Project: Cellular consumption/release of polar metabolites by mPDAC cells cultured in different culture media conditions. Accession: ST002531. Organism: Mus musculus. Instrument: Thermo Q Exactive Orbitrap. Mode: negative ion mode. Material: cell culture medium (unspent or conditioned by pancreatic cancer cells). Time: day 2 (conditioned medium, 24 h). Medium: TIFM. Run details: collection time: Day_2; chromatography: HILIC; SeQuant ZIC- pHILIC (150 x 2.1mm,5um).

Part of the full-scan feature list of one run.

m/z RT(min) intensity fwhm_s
159.484 1.91 1.4e5 16
751.634 1.91 1.2e5 28
168.752 1.91 1.1e5 20
119.313 1.91 1.1e5 10
421.303 1.91 1.0e5 16
144.137 1.91 9.0e4 21
81.197 1.91 8.0e4 12
313.081 1.93 2.2e5 12
321.177 1.93 2.1e5 15
523.372 1.93 1.7e5 19
755.663 1.93 1.6e5 16
188.413 1.93 1.6e5 8
662.392 1.93 1.5e5 24
255.269 1.93 1.4e5 9
397.230 1.93 1.4e5 9
350.359 1.93 1.4e5 16
159.428 1.93 1.3e5 17
294.400 1.93 1.2e5 22
775.627 1.93 1.1e5 14
136.087 1.93 1.0e5 8
150.205 1.93 9.6e4 14
301.327 1.93 8.9e4 7
115.972 1.93 8.7e4 13
88.768 1.93 8.1e4 12
179.924 1.93 8.0e4 10
99.419 1.93 7.7e4 10
89.206 1.93 7.7e4 19
85.250 1.93 7.6e4 19
173.091 1.93 7.2e4 21
86.408 1.93 6.7e4 10
85.192 1.93 5.5e4 10
340.206 1.95 2.3e5 15
715.617 1.95 2.0e5 16
301.241 1.95 1.9e5 10
70.818 1.95 1.9e5 19
76.971 1.95 1.9e5 35
159.548 1.95 1.8e5 15
660.556 1.95 1.8e5 13
255.276 1.95 1.8e5 17
254.238 1.95 1.3e5 14
80.012 1.95 1.1e5 147
436.950 1.95 1.0e5 19
117.436 1.95 8.7e4 19
287.175 1.95 8.7e4 24
82.637 1.95 8.6e4 12
158.588 1.95 8.5e4 19
859.702 1.95 8.4e4 27
79.106 1.95 8.1e4 16
72.690 1.95 7.9e4 9
74.843 1.95 7.8e4 10
146.693 1.95 7.7e4 17
98.797 1.95 7.7e4 8
111.491 1.95 7.6e4 12
86.022 1.95 7.1e4 21
371.283 1.97 2.3e5 20
396.281 1.97 2.2e5 12
336.330 1.97 2.2e5 12
327.236 1.97 2.1e5 15
159.431 1.97 1.8e5 14
669.483 1.97 1.8e5 15
250.851 1.97 1.3e5 17
523.386 1.97 1.2e5 15
159.495 1.97 1.2e5 7
449.154 1.97 1.2e5 12
197.029 1.97 1.1e5 10
668.106 1.97 1.1e5 13
301.903 1.97 1.1e5 16
613.548 1.97 1.1e5 15
211.732 1.97 1.0e5 17
74.218 1.97 1.0e5 10
98.818 1.97 1.0e5 9
384.523 1.97 1.0e5 19
167.034 1.97 9.7e4 12
165.602 1.97 9.7e4 20
104.414 1.97 9.6e4 19
94.774 1.97 9.4e4 17
97.990 1.97 8.5e4 13
638.231 1.97 8.3e4 7
85.200 1.97 8.3e4 12
127.988 1.97 8.1e4 13
85.204 1.97 7.4e4 12
85.183 1.97 7.3e4 14
82.274 1.97 7.3e4 14
78.090 1.97 7.3e4 13
74.531 1.97 7.2e4 14
684.555 1.99 2.4e5 13
376.318 1.99 1.7e5 21
585.515 1.99 1.4e5 8
355.269 1.99 1.4e5 23
433.159 1.99 1.2e5 13
469.739 1.99 1.2e5 16
294.185 1.99 1.2e5 17
188.419 1.99 1.1e5 15
299.262 1.99 1.1e5 17
221.007 1.99 1.1e5 17
133.053 1.99 1.1e5 115
201.637 1.99 1.1e5 12
245.161 1.99 9.5e4 10
86.409 1.99 8.8e4 16
109.795 1.99 8.8e4 17
227.529 1.99 8.5e4 20
121.885 1.99 8.5e4 22
320.559 1.99 8.4e4 13
149.316 1.99 7.8e4 20
90.032 1.99 7.8e4 8
81.553 1.99 7.8e4 16
115.003 1.99 7.5e4 10
155.717 1.99 7.5e4 20
88.799 1.99 7.3e4 10
75.796 1.99 6.6e4 16
271.289 2.01 2.3e5 15
700.444 2.01 2.0e5 9
340.991 2.01 1.7e5 12
668.134 2.01 1.6e5 15
279.235 2.01 1.4e5 12
92.470 2.01 1.3e5 16
184.704 2.01 1.2e5 16
350.365 2.01 1.2e5 10
271.322 2.01 1.2e5 12
890.743 2.01 1.1e5 20
216.296 2.01 1.1e5 17
469.731 2.01 1.1e5 16
269.273 2.01 1.1e5 9
232.614 2.01 1.0e5 21
389.240 2.01 1.0e5 18
192.245 2.01 1.0e5 17
128.692 2.01 9.7e4 20
130.846 2.01 9.3e4 19
115.603 2.01 9.3e4 19
506.348 2.01 8.9e4 16
176.458 2.01 8.0e4 23
84.871 2.01 8.0e4 16
108.137 2.01 7.7e4 20
75.477 2.01 7.4e4 19
91.041 2.01 7.0e4 15
98.824 2.01 6.8e4 13
392.269 2.03 2.1e5 17
327.193 2.03 1.9e5 17
373.172 2.03 1.5e5 16
437.253 2.03 1.3e5 8
385.182 2.03 1.3e5 16
455.195 2.03 9.9e4 12
586.766 2.03 9.0e4 7
162.539 2.03 8.8e4 22
259.101 2.03 8.7e4 9
107.594 2.03 8.4e4 22
117.020 2.03 8.0e4 22
93.007 2.03 6.0e4 12
255.108 2.05 2.2e5 8
253.219 2.05 1.2e5 8
715.588 2.05 1.1e5 14
544.352 2.05 1.0e5 15
430.201 2.05 9.1e4 12
482.298 2.05 8.5e4 15
141.648 2.05 7.7e4 14
72.391 2.05 5.4e4 12
457.229 2.06 1.6e5 16
257.178 2.06 1.5e5 10
294.277 2.06 1.2e5 7
357.286 2.06 1.1e5 10
271.230 2.06 1.1e5 9
780.666 2.06 6.6e4 11
212.981 2.08 2.0e5 8
229.056 2.08 1.9e5 10
168.991 2.08 1.8e5 8
451.258 2.08 1.6e5 9
123.990 2.08 1.1e5 9
119.947 2.08 7.2e4 17
92.471 2.08 5.9e4 8
112.052 2.10 1.2e5 12
124.008 2.10 1.1e5 13
255.265 2.10 1.1e5 14
138.039 2.10 8.3e4 8
98.822 2.10 7.8e4 16
136.086 2.10 6.3e4 11
85.030 2.10 5.6e4 11
269.141 2.12 1.7e5 14
377.204 2.12 9.4e4 7
518.346 2.12 6.7e4 8
77.015 2.12 6.6e4 20
708.598 2.12 5.8e4 8
74.844 2.12 4.9e4 9
115.956 2.12 4.3e4 13
255.209 2.14 1.1e5 8
200.176 2.14 8.4e4 6
351.187 2.14 6.6e4 8
206.165 2.14 6.1e4 9
125.904 2.14 3.6e4 12
183.969 2.16 1.0e5 240
334.905 2.16 8.0e4 14
241.074 2.16 7.8e4 7
221.156 2.16 4.9e4 9
73.602 2.16 4.0e4 9
383.300 2.16 3.7e4 8
584.362 2.18 7.6e4 12
450.262 2.18 5.1e4 9
82.636 2.18 3.3e4 5
220.064 2.20 1.8e5 9
255.196 2.20 1.3e5 7
582.346 2.20 8.8e4 9
219.068 2.20 5.4e4 9
185.156 2.20 4.5e4 7
150.204 2.20 3.2e4 13
499.359 2.22 1.3e5 19
479.289 2.22 7.8e4 11
115.004 2.22 4.8e4 13
80.966 2.22 4.8e4 108
139.977 2.22 3.9e4 7
121.030 2.22 3.7e4 14
132.869 2.22 3.3e4 11
113.812 2.22 2.2e4 13
216.058 2.24 1.4e5 11
755.664 2.24 6.2e4 12
244.966 2.24 4.9e4 8
890.744 2.24 4.1e4 9
340.996 2.24 3.6e4 5
230.999 2.26 2.4e5 12
556.331 2.26 1.2e5 21
539.256 2.26 8.5e4 21
201.024 2.26 7.0e4 11
149.996 2.26 3.4e4 14
221.084 2.26 2.8e4 6
403.023 2.28 7.4e4 9
255.273 2.28 5.1e4 11
510.228 2.28 2.9e4 18
286.276 2.28 2.7e4 9
826.663 2.30 3.1e4 13
333.210 2.30 3.1e4 14
385.319 2.30 2.7e4 6
173.120 2.30 2.4e4 8
417.271 2.30 2.3e4 19
511.224 2.32 1.3e5 21
80.917 2.32 4.3e4 19
199.009 2.32 3.8e4 14
136.045 2.32 2.7e4 29
127.012 2.32 2.3e4 18
148.954 2.34 1.8e5 11
523.382 2.34 3.4e4 11
698.302 2.34 2.1e4 10
269.214 2.34 2.0e4 8
156.068 2.36 5.2e4 13
423.960 2.36 4.6e4 8
553.751 2.36 3.8e4 8
449.314 2.36 3.1e4 17
800.657 2.36 2.3e4 8
235.124 2.36 2.1e4 11
349.279 2.36 2.1e4 8
238.111 2.38 3.9e4 20
211.099 2.38 3.4e4 23
141.093 2.38 2.5e4 15
167.109 2.38 2.5e4 9
159.086 2.40 1.2e5 11
225.009 2.40 9.0e4 14
140.920 2.40 3.3e4 30
540.258 2.40 2.7e4 13
857.687 2.40 2.0e4 14
194.990 2.42 1.5e5 11
448.310 2.42 8.6e4 15
319.029 2.42 3.8e4 6
185.120 2.42 2.4e4 12
222.985 2.42 2.0e4 10
185.966 2.44 3.0e4 118
129.093 2.46 1.5e5 8
159.104 2.46 5.0e4 7
91.031 2.46 4.3e4 21
127.898 2.46 2.5e4 24
297.137 2.48 2.0e5 10
285.129 2.48 5.8e4 6
231.126 2.48 3.0e4 7
325.204 2.50 8.1e4 6
190.146 2.50 7.8e4 8
228.162 2.50 4.2e4 8
171.104 2.50 4.0e4 15
142.918 2.50 3.8e4 31
301.124 2.50 3.3e4 10
145.088 2.50 2.9e4 5
115.005 2.50 2.9e4 11
333.115 2.50 2.4e4 6
127.077 2.50 2.3e4 8
214.147 2.50 2.2e4 6
207.014 2.52 2.1e5 10
149.062 2.52 1.2e5 8
154.089 2.52 5.3e4 24
192.947 2.52 5.0e4 6
172.072 2.52 4.6e4 8
185.029 2.52 4.3e4 7
215.094 2.52 4.1e4 10
144.963 2.52 4.0e4 5
175.099 2.52 3.5e4 7
165.057 2.52 3.5e4 8
372.160 2.52 2.5e4 10
142.052 2.52 2.3e4 14
77.685 2.52 2.1e4 7
115.077 2.54 1.5e5 7
159.492 2.54 3.4e4 12
94.978 2.54 3.2e4 23
637.961 2.54 3.0e4 11
334.955 2.54 2.3e4 8
135.077 2.54 2.1e4 14
76.971 2.56 1.0e5 6
129.062 2.56 5.8e4 8
201.115 2.56 3.4e4 33
226.020 2.56 3.3e4 17
227.131 2.56 3.3e4 24
202.110 2.56 2.9e4 10
133.015 2.56 2.3e4 40
213.079 2.56 2.2e4 11
170.084 2.56 2.1e4 37
132.031 2.56 2.0e4 43
217.110 2.58 2.3e4 11
261.136 2.58 2.0e4 11
345.158 2.58 1.9e4 10
145.050 2.60 5.0e4 11
199.009 2.60 4.5e4 14
637.950 2.60 2.9e4 19
178.967 2.60 2.5e4 28
130.052 2.60 2.1e4 20
102.057 2.62 5.1e4 42
239.999 2.62 3.9e4 8
184.063 2.62 3.4e4 55
161.047 2.62 3.2e4 28
170.998 2.64 2.1e5 83
154.949 2.64 7.4e4 37
210.933 2.64 5.3e4 41
128.073 2.64 3.7e4 14
78.919 2.64 3.7e4 10
196.912 2.64 3.5e4 31
242.105 2.64 2.3e4 28
129.072 2.64 2.3e4 10
213.966 2.66 1.0e5 13
112.986 2.66 3.7e4 14
233.069 2.66 2.7e4 14
203.004 2.66 2.6e4 13
201.079 2.68 2.1e4 24
286.914 2.68 2.0e4 28
174.956 2.70 6.9e4 36
407.035 2.70 3.4e4 12
637.939 2.70 3.0e4 17
160.898 2.70 2.5e4 11
351.863 2.70 2.3e4 27
146.989 2.70 2.1e4 11
162.895 2.72 2.4e4 10
88.041 2.72 2.1e4 19
191.021 2.74 1.0e5 40
135.046 2.74 4.5e4 14
104.004 2.74 2.6e4 30
131.072 2.74 2.2e4 19
116.026 2.74 2.1e4 45
206.952 2.74 2.1e4 30
187.063 2.74 2.1e4 18
233.926 2.74 2.0e4 17
179.013 2.76 2.2e5 14
208.936 2.76 1.3e5 46
242.009 2.76 1.2e5 10
411.093 2.76 4.3e4 33
113.025 2.76 3.4e4 11
118.905 2.76 3.0e4 14
115.922 2.76 2.2e4 17
171.014 2.76 2.1e4 17
235.956 2.78 1.6e5 30
232.927 2.78 1.2e5 35
117.930 2.78 1.2e5 147
76.971 2.78 1.2e5 22
91.023 2.78 8.7e4 15
214.990 2.78 4.1e4 13
118.928 2.78 2.9e4 53
313.934 2.78 2.9e4 25
137.025 2.78 2.2e4 41
101.062 2.78 2.0e4 21
173.959 2.80 1.0e5 35
196.905 2.80 9.1e4 46
164.048 2.80 4.1e4 13
157.052 2.80 3.3e4 16
147.013 2.80 3.1e4 11
398.876 2.80 2.9e4 23
174.964 2.80 2.4e4 19
236.955 2.80 2.0e4 22
115.004 2.82 2.9e4 11
420.858 2.82 2.0e4 44
414.879 2.84 3.2e4 30
343.066 2.84 2.0e4 28
553.693 2.86 2.0e4 6
350.864 2.90 6.5e4 41
139.065 2.90 5.5e4 18
167.059 2.90 2.4e4 36
138.021 2.90 2.2e4 23
99.009 2.90 2.0e4 5
192.913 2.92 1.1e5 48
162.962 2.92 3.0e4 47
307.122 2.92 2.1e4 13
376.894 2.92 2.1e4 19
194.942 2.94 2.5e4 54
252.886 2.96 6.1e4 39
159.482 2.98 3.2e4 6
86.000 3.02 6.7e4 16
105.990 3.02 5.3e4 6
178.052 3.02 3.9e4 11
310.905 3.02 3.1e4 35
104.004 3.02 2.4e4 23
134.974 3.02 2.3e4 55
